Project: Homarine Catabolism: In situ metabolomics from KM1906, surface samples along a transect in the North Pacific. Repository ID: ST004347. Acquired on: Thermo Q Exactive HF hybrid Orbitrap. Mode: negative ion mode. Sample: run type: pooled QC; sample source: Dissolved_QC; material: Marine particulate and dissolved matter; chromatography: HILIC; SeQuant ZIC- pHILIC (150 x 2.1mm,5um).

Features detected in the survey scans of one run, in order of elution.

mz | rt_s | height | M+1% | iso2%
237.124 | 1058 | 8.1e4 | - | -
138.987 | 1058 | 6.5e4 | - | -
187.097 | 1058 | 6.3e4 | - | -
330.892 | 1058 | 4.7e4 | - | -
164.983 | 1058 | 4.3e4 | - | -
111.936 | 1059 | 2.0e5 | - | -
378.844 | 1059 | 1.7e5 | - | -
348.903 | 1059 | 1.1e5 | - | -
227.283 | 1059 | 8.8e4 | - | -
322.849 | 1059 | 7.9e4 | - | -
538.813 | 1059 | 7.7e4 | - | -
150.030 | 1059 | 6.1e4 | - | -
72.008 | 1059 | 5.6e4 | - | -
206.163 | 1059 | 5.3e4 | - | -
138.940 | 1060 | 1.3e5 | - | -
372.971 | 1060 | 7.0e4 | - | -
61.008 | 1060 | 4.9e4 | - | -
164.951 | 1061 | 1.7e5 | - | -
396.970 | 1061 | 1.5e5 | - | -
560.795 | 1061 | 6.9e4 | - | -
184.967 | 1061 | 4.7e4 | - | -
136.941 | 1062 | 9.7e4 | - | -
146.024 | 1062 | 6.7e4 | - | -
114.935 | 1063 | 2.2e5 | - | -
143.071 | 1063 | 5.5e4 | - | -
122.035 | 1064 | 2.7e5 | - | -
108.019 | 1064 | 1.8e5 | - | -
110.035 | 1064 | 1.5e5 | - | -
93.008 | 1064 | 1.4e5 | - | -
187.062 | 1064 | 1.4e5 | - | -
172.062 | 1064 | 1.2e5 | - | -
190.073 | 1064 | 1.0e5 | - | -
184.062 | 1064 | 7.5e4 | - | -
108.039 | 1064 | 7.2e4 | - | -
152.046 | 1064 | 7.0e4 | - | -
140.046 | 1064 | 6.8e4 | - | -
100.039 | 1064 | 6.8e4 | - | -
415.876 | 1064 | 5.1e4 | - | -
138.030 | 1064 | 5.0e4 | - | -
174.067 | 1064 | 4.9e4 | - | -
224.878 | 1065 | 1.9e5 | - | -
110.043 | 1065 | 5.3e4 | - | -
225.004 | 1065 | 4.9e4 | - | -
158.126 | 1065 | 4.8e4 | - | -
227.058 | 1066 | 7.4e4 | - | -
244.976 | 1067 | 2.1e5 | - | -
135.055 | 1067 | 8.3e4 | - | -
161.083 | 1067 | 7.5e4 | - | -
191.093 | 1067 | 6.4e4 | - | -
154.959 | 1067 | 4.5e4 | - | -
328.926 | 1068 | 5.4e4 | - | -
193.073 | 1068 | 4.9e4 | - | -
228.871 | 1068 | 4.7e4 | - | -
160.062 | 1068 | 3.9e4 | - | -
410.985 | 1069 | 1.4e5 | - | -
469.038 | 1069 | 1.1e5 | - | -
226.875 | 1069 | 7.3e4 | - | -
224.930 | 1069 | 6.8e4 | - | -
275.936 | 1069 | 4.6e4 | - | -
252.999 | 1070 | 8.7e4 | - | -
61.017 | 1070 | 7.7e4 | - | -
420.856 | 1070 | 5.2e4 | - | -
337.908 | 1070 | 5.8e4 | - | -
158.016 | 1070 | 5.0e4 | - | -
157.051 | 1072 | 2.6e5 | - | -
163.062 | 1072 | 2.6e5 | - | -
133.051 | 1072 | 2.4e5 | - | -
175.062 | 1072 | 1.7e5 | - | -
189.078 | 1072 | 1.6e5 | - | -
119.024 | 1072 | 1.4e5 | - | -
210.078 | 1072 | 7.7e4 | - | -
203.093 | 1072 | 6.8e4 | - | -
225.089 | 1072 | 6.6e4 | - | -
200.094 | 1072 | 5.3e4 | - | -
108.056 | 1072 | 5.3e4 | - | -
358.903 | 1072 | 5.0e4 | - | -
212.236 | 1072 | 4.1e4 | - | -
122.035 | 1073 | 2.3e5 | - | -
118.040 | 1073 | 2.2e5 | - | -
121.040 | 1073 | 1.4e5 | - | -
160.051 | 1073 | 1.2e5 | - | -
96.056 | 1073 | 8.8e4 | - | -
150.030 | 1073 | 8.7e4 | - | -
74.991 | 1073 | 4.8e4 | - | -
337.898 | 1074 | 9.6e4 | - | -
150.970 | 1074 | 7.6e4 | - | -
330.034 | 1074 | 5.9e4 | - | -
151.039 | 1074 | 5.4e4 | - | -
413.880 | 1074 | 4.5e4 | - | -
105.045 | 1075 | 2.6e5 | - | -
194.960 | 1075 | 2.1e5 | - | -
164.082 | 1075 | 7.5e4 | - | -
135.970 | 1075 | 5.7e4 | - | -
254.907 | 1075 | 3.9e4 | - | -
484.880 | 1076 | 6.0e4 | - | -
392.865 | 1076 | 5.6e4 | - | -
61.036 | 1076 | 4.8e4 | - | -
154.959 | 1077 | 4.5e4 | - | -
157.086 | 1078 | 4.7e4 | - | -
148.112 | 1079 | 6.3e4 | - | -
216.921 | 1080 | 4.2e4 | - | -
99.044 | 1080 | 4.0e4 | - | -
114.935 | 1081 | 2.1e5 | - | -
224.971 | 1081 | 1.1e5 | - | -
129.055 | 1081 | 8.7e4 | - | -
220.976 | 1081 | 6.6e4 | - | -
151.039 | 1081 | 5.7e4 | - | -
96.056 | 1084 | 1.0e5 | - | -
281.249 | 1084 | 5.2e4 | - | -
309.911 | 1085 | 5.5e4 | - | -
132.029 | 1085 | 4.1e4 | - | -
61.017 | 1085 | 8.9e4 | - | -
160.062 | 1085 | 6.0e4 | - | -
156.056 | 1085 | 5.8e4 | - | -
127.075 | 1085 | 5.1e4 | - | -
191.093 | 1086 | 6.4e4 | - | -
135.067 | 1086 | 4.8e4 | - | -
178.062 | 1087 | 6.7e4 | - | -
154.062 | 1087 | 5.8e4 | - | -
108.039 | 1087 | 5.3e4 | - | -
362.822 | 1088 | 6.6e4 | - | -
230.105 | 1088 | 5.1e4 | - | -
158.072 | 1088 | 4.3e4 | - | -
110.024 | 1088 | 4.1e4 | - | -
118.040 | 1089 | 2.6e5 | - | -
158.925 | 1089 | 2.3e5 | - | -
340.840 | 1089 | 1.6e5 | - | -
335.903 | 1089 | 1.3e5 | - | -
225.089 | 1089 | 7.9e4 | - | -
165.041 | 1089 | 5.0e4 | - | -
232.084 | 1089 | 4.7e4 | - | -
61.009 | 1089 | 4.5e4 | - | -
372.971 | 1089 | 3.8e4 | - | -
187.062 | 1090 | 1.7e5 | - | -
90.009 | 1090 | 1.7e5 | - | -
174.067 | 1090 | 9.6e4 | - | -
184.062 | 1090 | 9.4e4 | - | -
228.089 | 1090 | 9.0e4 | - | -
205.073 | 1090 | 8.3e4 | - | -
185.083 | 1090 | 8.1e4 | - | -
89.013 | 1090 | 8.1e4 | - | -
210.078 | 1090 | 7.7e4 | - | -
243.100 | 1090 | 7.4e4 | - | -
108.056 | 1090 | 7.3e4 | - | -
211.281 | 1090 | 7.0e4 | - | -
142.040 | 1090 | 6.9e4 | - | -
518.850 | 1090 | 6.2e4 | - | -
100.039 | 1090 | 6.1e4 | - | -
174.078 | 1090 | 6.0e4 | - | -
188.057 | 1090 | 5.6e4 | - | -
204.089 | 1090 | 5.5e4 | - | -
98.955 | 1090 | 5.5e4 | - | -
128.034 | 1090 | 5.4e4 | - | -
119.060 | 1090 | 5.2e4 | - | -
135.030 | 1090 | 4.8e4 | - | -
203.057 | 1090 | 4.8e4 | - | -
414.876 | 1091 | 1.6e5 | 37 | -
237.124 | 1091 | 7.1e4 | - | -
196.976 | 1091 | 5.0e4 | - | -
290.903 | 1091 | 4.0e4 | - | -
170.027 | 1091 | 3.9e4 | - | -
311.169 | 1092 | 8.5e4 | - | -
240.871 | 1092 | 7.1e4 | - | -
94.004 | 1092 | 6.3e4 | - | -
176.082 | 1092 | 5.6e4 | - | -
338.896 | 1092 | 5.2e4 | - | -
475.844 | 1093 | 5.1e4 | - | -
184.967 | 1093 | 4.6e4 | - | -
252.925 | 1093 | 4.2e4 | - | -
227.278 | 1094 | 7.1e4 | - | -
117.055 | 1094 | 4.2e4 | - | -
200.094 | 1094 | 4.0e4 | - | -
340.931 | 1095 | 8.6e4 | - | -
395.975 | 1096 | 5.5e4 | - | -
129.018 | 1096 | 5.1e4 | - | -
293.177 | 1096 | 4.7e4 | - | -
299.913 | 1096 | 4.4e4 | - | -
259.921 | 1098 | 7.2e4 | - | -
484.881 | 1098 | 5.7e4 | - | -
74.991 | 1098 | 5.1e4 | - | -
238.870 | 1098 | 4.7e4 | - | -
380.863 | 1099 | 1.0e5 | - | -
133.059 | 1099 | 7.9e4 | - | -
112.039 | 1099 | 6.4e4 | - | -
98.035 | 1099 | 5.5e4 | - | -
348.903 | 1099 | 5.3e4 | - | -
102.055 | 1099 | 5.0e4 | - | -
420.855 | 1100 | 8.3e4 | - | -
235.121 | 1100 | 6.3e4 | - | -
318.849 | 1100 | 5.1e4 | - | -
112.936 | 1100 | 4.9e4 | - | -
212.018 | 1100 | 9.5e4 | - | -
250.948 | 1100 | 5.4e4 | - | -
205.035 | 1100 | 5.0e4 | - | -
518.850 | 1100 | 4.9e4 | - | -
280.903 | 1101 | 6.8e4 | - | -
287.954 | 1101 | 5.6e4 | - | -
178.062 | 1102 | 8.2e4 | - | -
174.067 | 1103 | 5.7e4 | - | -
158.046 | 1103 | 4.9e4 | - | -
293.891 | 1104 | 4.9e4 | - | -
226.876 | 1104 | 4.8e4 | - | -
242.176 | 1104 | 4.0e4 | - | -
262.954 | 1105 | 1.2e5 | - | -
216.921 | 1105 | 5.8e4 | - | -
300.904 | 1105 | 5.8e4 | - | -
440.873 | 1105 | 5.6e4 | - | -
134.071 | 1106 | 1.1e5 | - | -
94.004 | 1106 | 9.0e4 | - | -
210.078 | 1106 | 8.2e4 | - | -
185.083 | 1106 | 5.4e4 | - | -
184.967 | 1106 | 5.1e4 | - | -
107.933 | 1107 | 7.0e4 | - | -
208.934 | 1107 | 5.6e4 | - | -
135.030 | 1107 | 4.3e4 | - | -
110.024 | 1108 | 4.3e4 | - | -
114.935 | 1109 | 2.2e5 | - | -
287.954 | 1109 | 6.2e4 | - | -
200.094 | 1110 | 5.1e4 | - | -
193.073 | 1110 | 3.9e4 | - | -
211.912 | 1111 | 6.3e4 | - | -
212.236 | 1111 | 5.9e4 | - | -
158.126 | 1111 | 4.2e4 | - | -
61.017 | 1112 | 2.3e5 | - | -
143.071 | 1112 | 6.5e4 | - | -
228.089 | 1113 | 4.6e4 | - | -
123.546 | 1114 | 3.8e4 | - | -
320.896 | 1115 | 1.3e5 | - | -
360.889 | 1115 | 4.4e4 | - | -
484.880 | 1115 | 6.9e4 | - | -
148.112 | 1115 | 6.2e4 | - | -
93.018 | 1116 | 1.0e5 | - | -
259.921 | 1116 | 5.6e4 | - | -
338.895 | 1116 | 5.5e4 | - | -
283.630 | 1116 | 5.3e4 | - | -
128.034 | 1116 | 4.9e4 | - | -
141.000 | 1117 | 2.2e5 | - | -
157.086 | 1117 | 8.4e4 | - | -
129.018 | 1117 | 7.3e4 | - | -
293.176 | 1117 | 5.6e4 | - | -
99.044 | 1117 | 5.1e4 | - | -
63.961 | 1117 | 4.7e4 | - | -
141.030 | 1117 | 4.6e4 | - | -
107.024 | 1118 | 2.7e5 | - | -
66.009 | 1118 | 2.4e5 | - | -
160.051 | 1118 | 1.8e5 | - | -
173.083 | 1118 | 1.4e5 | - | -
146.035 | 1118 | 1.2e5 | - | -
135.030 | 1118 | 9.8e4 | - | -
108.056 | 1118 | 8.8e4 | - | -
161.082 | 1118 | 7.9e4 | - | -
249.977 | 1118 | 7.1e4 | - | -
104.024 | 1118 | 7.0e4 | - | -
235.121 | 1118 | 5.9e4 | - | -
174.078 | 1118 | 5.8e4 | - | -
137.046 | 1118 | 5.8e4 | - | -
135.067 | 1118 | 5.7e4 | - | -
98.035 | 1118 | 5.4e4 | - | -
154.061 | 1118 | 5.0e4 | - | -
135.019 | 1118 | 4.9e4 | - | -
61.017 | 1119 | 1.8e5 | - | -
227.202 | 1119 | 6.4e4 | - | -
212.235 | 1119 | 5.4e4 | - | -
183.067 | 1120 | 7.4e4 | - | -
203.056 | 1120 | 5.6e4 | - | -
61.009 | 1120 | 5.2e4 | - | -
172.062 | 1121 | 1.4e5 | - | -
164.046 | 1121 | 1.3e5 | - | -
225.089 | 1121 | 9.4e4 | - | -
228.089 | 1121 | 9.4e4 | - | -
112.998 | 1121 | 7.4e4 | - | -
204.089 | 1121 | 6.7e4 | - | -
158.035 | 1121 | 6.0e4 | - | -
413.879 | 1121 | 4.5e4 | - | -
205.036 | 1121 | 4.4e4 | - | -
162.067 | 1122 | 2.2e5 | - | -
90.009 | 1122 | 1.8e5 | - | -
177.078 | 1122 | 1.7e5 | - | -
201.078 | 1122 | 1.1e5 | - | -
185.083 | 1122 | 9.1e4 | - | -
188.057 | 1122 | 7.2e4 | - | -
119.060 | 1122 | 6.7e4 | - | -
151.050 | 1122 | 5.6e4 | - | -
154.959 | 1122 | 4.8e4 | - | -
157.051 | 1123 | 2.7e5 | - | -
123.055 | 1123 | 2.2e5 | - | -
175.062 | 1123 | 2.1e5 | - | -
186.078 | 1123 | 2.0e5 | - | -
187.062 | 1123 | 1.3e5 | - | -
198.078 | 1123 | 1.3e5 | - | -
174.067 | 1123 | 9.3e4 | - | -
203.093 | 1123 | 8.7e4 | - | -
164.082 | 1123 | 8.4e4 | - | -
179.057 | 1123 | 7.5e4 | - | -
193.073 | 1123 | 7.4e4 | - | -
162.078 | 1123 | 7.2e4 | - | -
156.056 | 1123 | 6.2e4 | - | -
94.004 | 1123 | 5.7e4 | - | -
74.990 | 1123 | 5.6e4 | - | -
139.050 | 1124 | 8.0e4 | - | -
129.091 | 1125 | 2.3e5 | - | -
293.891 | 1126 | 6.1e4 | - | -
210.079 | 1127 | 5.7e4 | - | -
224.971 | 1128 | 1.2e5 | - | -
212.132 | 1128 | 9.1e4 | - | -
196.062 | 1128 | 6.4e4 | - | -
151.039 | 1128 | 5.9e4 | - | -
199.062 | 1128 | 5.1e4 | - | -
395.975 | 1128 | 5.0e4 | - | -
297.918 | 1129 | 6.8e4 | - | -
123.545 | 1129 | 4.1e4 | - | -
205.072 | 1130 | 7.6e4 | - | -
122.024 | 1130 | 4.8e4 | - | -
176.046 | 1130 | 4.5e4 | - | -
127.075 | 1130 | 3.9e4 | - | -
138.940 | 1130 | 9.3e4 | - | -
216.921 | 1130 | 6.3e4 | - | -
418.847 | 1130 | 6.1e4 | - | -
197.957 | 1131 | 5.0e4 | - | -
108.019 | 1132 | 2.5e5 | - | -
111.936 | 1132 | 1.8e5 | - | -
112.985 | 1132 | 5.5e4 | - | -
135.970 | 1132 | 4.9e4 | - | -
102.055 | 1132 | 3.9e4 | - | -
290.903 | 1133 | 7.2e4 | - | -
146.024 | 1133 | 6.0e4 | - | -
99.925 | 1133 | 4.5e4 | - | -
133.013 | 1134 | 2.5e5 | - | -
114.935 | 1134 | 1.8e5 | - | -
227.278 | 1134 | 6.8e4 | - | -
215.009 | 1134 | 5.9e4 | - | -
270.926 | 1134 | 5.8e4 | - | -
63.961 | 1136 | 4.4e4 | - | -
111.055 | 1137 | 1.7e5 | - | -
212.018 | 1137 | 8.0e4 | - | -
110.024 | 1137 | 6.7e4 | - | -
250.948 | 1137 | 6.6e4 | - | -
338.896 | 1137 | 5.8e4 | - | -
293.177 | 1137 | 5.4e4 | - | -
107.024 | 1138 | 2.6e5 | - | -
65.997 | 1138 | 2.4e5 | - | -
124.051 | 1138 | 2.4e5 | - | -
95.024 | 1138 | 2.4e5 | - | -
108.019 | 1138 | 2.2e5 | - | -
116.034 | 1138 | 5.7e4 | - | -
177.041 | 1138 | 5.0e4 | - | -
137.046 | 1138 | 4.8e4 | - | -
221.009 | 1139 | 1.0e5 | - | -
474.948 | 1139 | 8.4e4 | - | -
227.202 | 1139 | 6.0e4 | - | -
103.003 | 1139 | 4.9e4 | - | -
217.072 | 1139 | 4.9e4 | - | -
186.933 | 1140 | 1.8e5 | - | -
294.994 | 1140 | 6.5e4 | - | -
240.871 | 1140 | 6.3e4 | - | -
228.871 | 1140 | 5.3e4 | - | -
195.939 | 1140 | 4.3e4 | - | -
224.930 | 1141 | 8.9e4 | - | -
136.941 | 1141 | 7.3e4 | - | -
227.057 | 1141 | 7.2e4 | - | -
158.035 | 1141 | 5.9e4 | - | -
176.929 | 1141 | 4.3e4 | - | -
141.937 | 1142 | 9.6e4 | - | -
415.876 | 1142 | 4.3e4 | - | -
122.967 | 1143 | 2.3e5 | - | -
227.280 | 1143 | 8.6e4 | - | -
280.903 | 1143 | 8.3e4 | - | -
319.900 | 1143 | 5.7e4 | - | -
358.903 | 1143 | 4.7e4 | - | -
205.035 | 1143 | 4.7e4 | - | -
472.952 | 1144 | 1.6e5 | - | -
300.904 | 1144 | 7.5e4 | - | -
187.097 | 1144 | 7.5e4 | - | -
112.998 | 1144 | 4.6e4 | - | -
215.010 | 1144 | 5.6e4 | - | -
161.082 | 1145 | 6.1e4 | - | -
61.017 | 1146 | 8.6e4 | - | -
259.921 | 1146 | 6.5e4 | - | -
205.073 | 1146 | 6.4e4 | - | -
72.008 | 1146 | 4.8e4 | - | -
140.977 | 1147 | 6.4e4 | - | -
352.858 | 1147 | 4.5e4 | - | -
61.017 | 1148 | 1.2e5 | - | -
93.017 | 1148 | 4.7e4 | - | -
238.870 | 1149 | 5.1e4 | - | -
102.055 | 1149 | 5.1e4 | - | -
195.939 | 1149 | 5.0e4 | - | -
514.835 | 1149 | 4.6e4 | - | -
94.040 | 1149 | 4.1e4 | - | -
98.955 | 1149 | 4.0e4 | - | -
212.873 | 1150 | 7.1e4 | - | -
188.057 | 1150 | 6.6e4 | - | -
116.079 | 1152 | 7.4e4 | - | -
196.062 | 1152 | 5.7e4 | - | -
154.959 | 1152 | 5.4e4 | - | -
146.024 | 1152 | 4.9e4 | - | -
287.954 | 1153 | 6.8e4 | - | -
61.998 | 1154 | 1.8e5 | - | -
227.282 | 1154 | 8.1e4 | - | -
240.871 | 1154 | 5.2e4 | - | -
